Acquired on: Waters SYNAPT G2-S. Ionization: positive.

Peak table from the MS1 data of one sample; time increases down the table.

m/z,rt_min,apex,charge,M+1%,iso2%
238.068,7.98,2.2e3,-,-,-
327.095,7.98,2.1e3,-,-,-
311.120,7.98,2.0e3,-,-,-
230.102,7.98,2.0e3,-,-,-
496.164,7.98,1.9e3,1,25,-
289.139,7.98,1.4e3,-,-,-
184.097,7.98,1.2e3,-,-,-
238.038,7.98,8.3e2,-,-,-
198.076,7.98,8.0e2,-,-,-
207.065,7.98,7.9e2,-,-,-
346.185,7.98,5.6e2,-,-,-
190.089,7.98,5.3e2,-,-,-
288.144,8.00,2.2e3,-,-,-
168.102,8.00,1.6e3,-,-,-
268.078,8.00,1.5e3,-,-,-
213.075,8.00,1.1e3,-,-,-
242.065,8.00,1.0e3,-,-,-
284.053,8.00,6.9e2,-,-,-
638.300,8.00,5.1e2,-,-,-
344.133,8.02,1.8e3,-,-,-
227.102,8.02,1.0e3,-,-,-
420.031,8.03,2.2e3,-,-,-
188.034,8.03,1.2e3,-,-,-
151.075,8.03,1.0e3,-,-,-
404.057,8.05,2.1e3,1,26,-
178.050,8.05,2.1e3,-,-,-
144.065,8.05,1.8e3,-,-,-
226.068,8.05,1.5e3,-,-,-
568.270,8.05,1.5e3,1,33,-
486.195,8.05,1.5e3,-,-,-
160.039,8.05,1.5e3,-,-,-
201.065,8.05,9.8e2,-,-,-
425.240,8.05,8.6e2,-,-,-
132.044,8.05,8.0e2,-,-,-
256.094,8.05,7.5e2,-,-,-
240.085,8.05,7.5e2,-,-,-
290.086,8.07,2.7e3,-,-,-
155.081,8.07,1.5e3,-,-,-
212.102,8.07,1.5e3,-,-,-
259.092,8.07,1.4e3,-,-,-
312.155,8.07,1.3e3,1,26,-
265.084,8.07,1.1e3,-,-,-
431.251,8.07,9.6e2,-,-,-
364.063,8.07,8.6e2,-,-,-
277.103,8.07,7.0e2,-,-,-
317.095,8.07,7.0e2,-,-,-
197.139,8.07,7.0e2,-,-,-
315.155,8.07,6.9e2,-,-,-
109.076,8.07,6.6e2,-,-,-
197.043,8.07,6.3e2,-,-,-
348.089,8.07,6.0e2,-,-,-
202.070,8.07,5.8e2,-,-,-
176.091,8.10,2.1e3,-,-,-
211.071,8.10,1.3e3,-,-,-
440.213,8.10,1.2e3,1,25,-
610.182,8.10,1.2e3,-,-,-
257.084,8.10,8.8e2,-,-,-
143.081,8.10,8.2e2,-,-,-
303.166,8.10,8.1e2,-,-,-
330.118,8.10,7.1e2,-,-,-
164.070,8.10,6.8e2,-,-,-
346.160,8.10,6.1e2,-,-,-
269.025,8.10,5.9e2,-,-,-
476.176,8.10,5.6e2,-,-,-
301.152,8.10,5.2e2,-,-,-
270.100,8.11,1.6e3,-,-,-
288.082,8.11,1.5e3,-,-,-
300.155,8.11,1.5e3,-,-,-
231.068,8.11,1.4e3,-,-,-
319.160,8.11,1.3e3,-,-,-
124.087,8.11,1.1e3,-,-,-
204.134,8.11,7.6e2,-,-,-
598.281,8.11,6.8e2,-,-,-
226.119,8.11,6.7e2,-,-,-
339.153,8.11,5.7e2,-,-,-
140.070,8.11,5.7e2,-,-,-
251.138,8.11,5.5e2,-,-,-
312.105,8.13,1.6e3,-,-,-
290.134,8.13,1.4e3,-,-,-
207.065,8.13,9.3e2,-,-,-
272.124,8.13,7.3e2,-,-,-
267.036,8.13,6.6e2,-,-,-
526.191,8.13,6.4e2,-,-,-
306.093,8.13,5.5e2,-,-,-
141.102,8.13,5.2e2,-,-,-
622.843,8.15,2.9e3,2,65,-
126.022,8.15,1.0e3,-,-,-
238.038,8.15,9.9e2,-,-,-
328.079,8.15,9.8e2,-,-,-
377.166,8.15,7.2e2,-,-,-
234.133,8.15,6.4e2,-,-,-
472.108,8.15,5.6e2,-,-,-
255.084,8.16,1.7e3,-,-,-
258.097,8.16,1.1e3,-,-,-
301.149,8.16,8.1e2,-,-,-
786.362,8.16,7.2e2,-,-,-
195.076,8.16,6.0e2,-,-,-
274.059,8.18,1.4e3,-,-,-
197.080,8.18,1.1e3,-,-,-
102.055,8.18,6.9e2,-,-,-
639.116,8.18,6.4e2,-,-,-
142.050,8.20,2.8e3,-,-,-
408.179,8.20,1.4e3,-,-,-
227.102,8.20,1.1e3,-,-,-
542.255,8.20,9.9e2,-,-,-
354.130,8.20,8.6e2,-,-,-
467.249,8.20,7.4e2,-,-,-
170.045,8.20,6.6e2,-,-,-
176.074,8.20,6.3e2,-,-,-
124.039,8.20,5.5e2,-,-,-
196.060,8.22,2.7e3,1,15,-
302.134,8.22,1.2e3,-,-,-
244.165,8.22,7.5e2,-,-,-
258.108,8.22,6.8e2,-,-,-
297.095,8.22,5.9e2,-,-,-
194.117,8.22,5.6e2,-,-,-
298.122,8.23,1.4e3,-,-,-
261.144,8.23,1.3e3,1,28,-
171.076,8.23,1.2e3,-,-,-
195.043,8.23,9.7e2,-,-,-
247.129,8.23,9.2e2,-,-,-
148.060,8.23,8.5e2,-,-,-
211.144,8.23,7.6e2,-,-,-
184.096,8.23,5.5e2,-,-,-
277.115,8.23,5.4e2,-,-,-
317.169,8.25,2.0e3,-,-,-
342.118,8.25,2.0e3,-,-,-
360.128,8.25,2.0e3,-,-,-
132.076,8.25,1.3e3,-,-,-
299.109,8.25,1.1e3,-,-,-
347.155,8.25,9.7e2,-,-,-
280.138,8.25,6.9e2,-,-,-
319.126,8.25,6.1e2,-,-,-
272.170,8.25,5.3e2,-,-,-
611.179,8.25,5.3e2,-,-,-
292.102,8.27,1.5e3,-,-,-
311.123,8.27,1.4e3,-,-,-
300.154,8.27,1.0e3,-,-,-
310.138,8.27,8.2e2,-,-,-
376.196,8.27,7.9e2,-,-,-
761.210,8.27,5.6e2,-,-,-
246.145,8.27,5.5e2,-,-,-
116.070,8.28,1.8e3,-,-,-
310.175,8.28,1.3e3,-,-,-
352.183,8.28,1.1e3,-,-,-
385.150,8.28,8.1e2,-,-,-
324.035,8.28,7.8e2,-,-,-
452.204,8.28,6.8e2,-,-,-
339.155,8.28,5.7e2,-,-,-
447.090,8.30,2.7e3,-,-,-
351.175,8.30,2.5e3,-,-,-
213.087,8.30,2.1e3,1,15,-
156.077,8.30,1.7e3,-,-,-
333.165,8.30,1.5e3,-,-,-
340.010,8.30,1.3e3,-,-,-
204.032,8.30,1.2e3,-,-,-
623.123,8.30,9.0e2,-,-,-
342.202,8.30,8.5e2,-,-,-
180.102,8.30,7.9e2,-,-,-
181.108,8.30,7.5e2,-,-,-
164.082,8.30,7.2e2,-,-,-
343.170,8.30,7.0e2,-,-,-
324.155,8.30,5.4e2,-,-,-
411.222,8.30,5.3e2,-,-,-
410.166,8.32,2.0e3,1,21,-
110.071,8.32,1.7e3,-,-,-
217.071,8.32,1.7e3,-,-,-
129.066,8.32,1.3e3,-,-,-
177.068,8.32,8.9e2,-,-,-
786.362,8.32,7.4e2,-,-,-
111.055,8.32,7.2e2,-,-,-
180.076,8.32,6.7e2,-,-,-
325.136,8.32,5.3e2,-,-,-
199.060,8.34,2.5e3,-,-,-
387.222,8.34,1.0e3,-,-,-
115.039,8.34,8.6e2,-,-,-
253.079,8.34,8.3e2,-,-,-
203.055,8.34,6.8e2,-,-,-
463.086,8.34,6.1e2,-,-,-
388.222,8.34,5.7e2,-,-,-
179.071,8.36,2.2e3,-,-,-
281.113,8.36,1.5e3,-,-,-
138.055,8.36,9.7e2,-,-,-
639.117,8.36,8.3e2,-,-,-
309.144,8.36,8.2e2,-,-,-
487.506,8.36,6.9e2,-,-,-
328.186,8.36,6.5e2,-,-,-
771.362,8.36,6.0e2,-,-,-
273.155,8.36,5.7e2,-,-,-
226.070,8.36,5.3e2,-,-,-
196.108,8.36,5.3e2,-,-,-
155.070,8.36,5.1e2,-,-,-
270.064,8.38,2.1e3,-,-,-
304.151,8.38,1.5e3,-,-,-
455.117,8.38,1.3e3,-,-,-
166.086,8.38,1.1e3,-,-,-
761.218,8.38,8.5e2,-,-,-
252.054,8.38,6.5e2,-,-,-
323.126,8.38,5.9e2,-,-,-
256.114,8.38,5.9e2,-,-,-
229.154,8.38,5.6e2,-,-,-
217.129,8.38,5.6e2,-,-,-
439.140,8.40,7.6e2,-,-,-
329.144,8.40,5.8e2,-,-,-
622.844,8.42,2.4e3,2,50,-
311.123,8.42,2.4e3,1,25,-
244.140,8.42,1.0e3,-,-,-
237.135,8.42,8.8e2,-,-,-
466.220,8.42,6.2e2,-,-,-
223.119,8.43,2.7e3,-,-,-
384.150,8.43,2.7e3,-,-,-
376.195,8.43,1.4e3,-,-,-
198.037,8.43,1.1e3,-,-,-
315.084,8.43,9.7e2,-,-,-
267.108,8.43,7.7e2,-,-,-
122.071,8.43,6.2e2,-,-,-
324.126,8.43,5.8e2,-,-,-
145.049,8.45,1.4e3,-,-,-
127.039,8.45,1.4e3,-,-,-
329.060,8.45,1.3e3,-,-,-
285.071,8.45,9.8e2,-,-,-
295.103,8.45,7.4e2,-,-,-
186.076,8.45,6.5e2,-,-,-
379.084,8.45,5.3e2,-,-,-
347.072,8.47,2.2e3,-,-,-
527.156,8.47,1.3e3,-,-,-
323.159,8.47,1.3e3,-,-,-
543.131,8.47,1.3e3,-,-,-
325.113,8.47,1.1e3,-,-,-
343.061,8.47,1.0e3,-,-,-
381.077,8.47,9.4e2,-,-,-
330.081,8.47,8.6e2,-,-,-
401.120,8.47,8.3e2,-,-,-
134.045,8.47,8.2e2,-,-,-
258.144,8.47,6.7e2,-,-,-
279.156,8.47,6.2e2,-,-,-
140.034,8.48,1.9e3,-,-,-
240.087,8.48,1.9e3,-,-,-
686.199,8.48,1.7e3,-,-,-
834.238,8.48,1.6e3,1,48,-
232.117,8.48,1.1e3,-,-,-
397.052,8.48,1.1e3,-,-,-
355.071,8.48,1.0e3,-,-,-
722.393,8.48,8.9e2,-,-,-
368.179,8.48,8.9e2,-,-,-
122.024,8.48,8.8e2,-,-,-
487.103,8.48,8.3e2,-,-,-
321.081,8.48,7.0e2,-,-,-
339.090,8.48,6.9e2,-,-,-
218.102,8.48,6.3e2,-,-,-
232.139,8.48,5.9e2,-,-,-
168.102,8.48,5.1e2,-,-,-
430.169,8.50,2.3e3,1,24,-
482.149,8.50,1.8e3,-,-,-
195.113,8.50,1.7e3,-,-,-
503.078,8.50,1.0e3,-,-,-
296.160,8.50,9.5e2,-,-,-
281.110,8.50,9.4e2,-,-,-
317.171,8.50,6.3e2,-,-,-
450.126,8.50,6.3e2,-,-,-
256.094,8.50,6.3e2,-,-,-
357.165,8.50,5.3e2,-,-,-
759.221,8.52,2.6e3,-,-,-
469.253,8.52,2.2e3,-,-,-
486.502,8.52,1.0e3,-,-,-
272.112,8.52,7.6e2,-,-,-
154.087,8.52,7.3e2,-,-,-
100.039,8.52,6.8e2,-,-,-
349.073,8.52,5.8e2,-,-,-
447.091,8.52,5.5e2,-,-,-
395.058,8.52,5.0e2,-,-,-
304.154,8.54,2.4e3,-,-,-
330.117,8.54,1.7e3,1,20,-
114.066,8.54,1.0e3,-,-,-
491.080,8.54,9.6e2,-,-,-
475.106,8.54,7.0e2,-,-,-
426.223,8.54,6.9e2,-,-,-
126.091,8.54,5.6e2,-,-,-
584.265,8.54,5.1e2,-,-,-
233.113,8.55,1.1e3,-,-,-
184.108,8.55,9.8e2,-,-,-
263.160,8.55,7.5e2,-,-,-
685.201,8.57,2.0e3,-,-,-
144.065,8.57,1.9e3,-,-,-
245.149,8.57,1.3e3,-,-,-
320.169,8.57,1.1e3,-,-,-
162.076,8.57,1.0e3,-,-,-
233.115,8.57,9.3e2,-,-,-
255.102,8.57,9.1e2,-,-,-
813.369,8.57,7.5e2,-,-,-
421.145,8.57,7.1e2,-,-,-
762.216,8.57,6.9e2,1,35,-
227.139,8.57,6.5e2,-,-,-
655.273,8.59,2.8e3,1,40,-
376.123,8.59,2.5e3,1,20,-
299.149,8.59,2.2e3,1,19,-
178.950,8.59,2.1e3,-,-,-
458.471,8.59,1.7e3,-,-,-
137.060,8.59,1.7e3,-,-,-
329.144,8.59,1.6e3,-,-,-
330.081,8.59,1.3e3,-,-,-
154.050,8.59,1.2e3,-,-,-
381.079,8.59,1.1e3,-,-,-
187.144,8.59,1.1e3,-,-,-
299.054,8.59,9.1e2,-,-,-
215.138,8.59,8.8e2,-,-,-
242.065,8.59,8.6e2,-,-,-
136.040,8.59,5.9e2,-,-,-
235.021,8.59,5.4e2,-,-,-
293.170,8.59,5.3e2,-,-,-
222.079,8.60,1.0e3,-,-,-
189.087,8.60,9.5e2,-,-,-
205.052,8.60,9.2e2,-,-,-
217.154,8.60,7.6e2,-,-,-
271.059,8.60,7.2e2,-,-,-
284.128,8.60,7.1e2,-,-,-
481.140,8.60,6.8e2,-,-,-
379.113,8.60,5.9e2,-,-,-
152.070,8.60,5.1e2,-,-,-
348.069,8.63,2.8e3,-,-,-
232.118,8.63,1.9e3,-,-,-
329.046,8.63,1.5e3,-,-,-
370.135,8.63,1.1e3,-,-,-
204.086,8.63,1.0e3,-,-,-
457.111,8.63,1.0e3,-,-,-
112.076,8.63,7.3e2,-,-,-
295.129,8.63,6.3e2,-,-,-
279.134,8.63,6.2e2,-,-,-
749.279,8.65,1.0e3,-,-,-
243.098,8.65,1.0e3,-,-,-
136.062,8.65,9.7e2,-,-,-
219.097,8.65,9.1e2,-,-,-
483.246,8.65,8.6e2,-,-,-
310.139,8.65,5.8e2,-,-,-
199.021,8.65,5.3e2,-,-,-
141.018,8.67,2.0e3,-,-,-
279.155,8.67,1.8e3,1,21,-
552.177,8.67,1.1e3,-,-,-
242.102,8.67,9.4e2,-,-,-
227.064,8.67,8.9e2,-,-,-
280.099,8.67,8.2e2,-,-,-
353.072,8.67,7.5e2,-,-,-
346.113,8.67,5.8e2,-,-,-
252.073,8.68,2.8e3,-,-,-
159.076,8.68,2.5e3,-,-,-
315.130,8.68,1.7e3,-,-,-
329.145,8.68,1.6e3,-,-,-
237.159,8.68,1.2e3,-,-,-
546.215,8.68,9.2e2,-,-,-
253.154,8.68,9.1e2,-,-,-
129.018,8.68,7.8e2,-,-,-
256.118,8.68,6.3e2,-,-,-
291.130,8.68,6.1e2,-,-,-
187.071,8.68,5.7e2,-,-,-
228.098,8.70,1.7e3,-,-,-
722.394,8.70,1.1e3,-,-,-
130.050,8.70,1.1e3,-,-,-
351.177,8.70,7.8e2,-,-,-
625.292,8.70,7.4e2,-,-,-
494.148,8.70,7.2e2,-,-,-
355.186,8.70,6.0e2,-,-,-
356.133,8.72,1.2e3,-,-,-
320.034,8.72,8.8e2,-,-,-
515.536,8.72,7.3e2,-,-,-
182.092,8.72,6.5e2,-,-,-
336.009,8.72,5.4e2,-,-,-
497.115,8.72,5.4e2,-,-,-
459.162,8.72,5.0e2,-,-,-
226.071,8.75,2.2e3,-,-,-
342.118,8.75,2.1e3,-,-,-
144.065,8.75,1.3e3,-,-,-
215.138,8.75,1.2e3,-,-,-
255.105,8.75,9.2e2,-,-,-
246.097,8.75,9.0e2,-,-,-
252.144,8.75,7.4e2,-,-,-
489.169,8.75,6.2e2,-,-,-
244.093,8.75,5.7e2,-,-,-
310.130,8.75,5.3e2,-,-,-
837.909,8.75,5.2e2,-,-,-
338.144,8.77,1.9e3,1,23,-
292.102,8.77,9.5e2,-,-,-
687.203,8.77,6.5e2,1,64,-
243.133,8.77,5.5e2,-,-,-
284.160,8.77,5.5e2,-,-,-
338.086,8.79,1.7e3,1,26,-
162.055,8.79,7.7e2,-,-,-
396.212,8.79,7.6e2,-,-,-
273.144,8.79,6.8e2,-,-,-
353.168,8.79,5.3e2,-,-,-
527.196,8.80,1.2e3,-,-,-
310.168,8.80,1.1e3,-,-,-
368.181,8.80,1.1e3,-,-,-
384.092,8.80,9.8e2,-,-,-
610.281,8.80,7.2e2,-,-,-
280.094,8.80,6.4e2,-,-,-
322.146,8.80,5.6e2,-,-,-
106.050,8.80,5.5e2,-,-,-
492.181,8.80,5.4e2,-,-,-
381.147,8.80,5.2e2,-,-,-
295.150,8.82,2.8e3,1,19,-
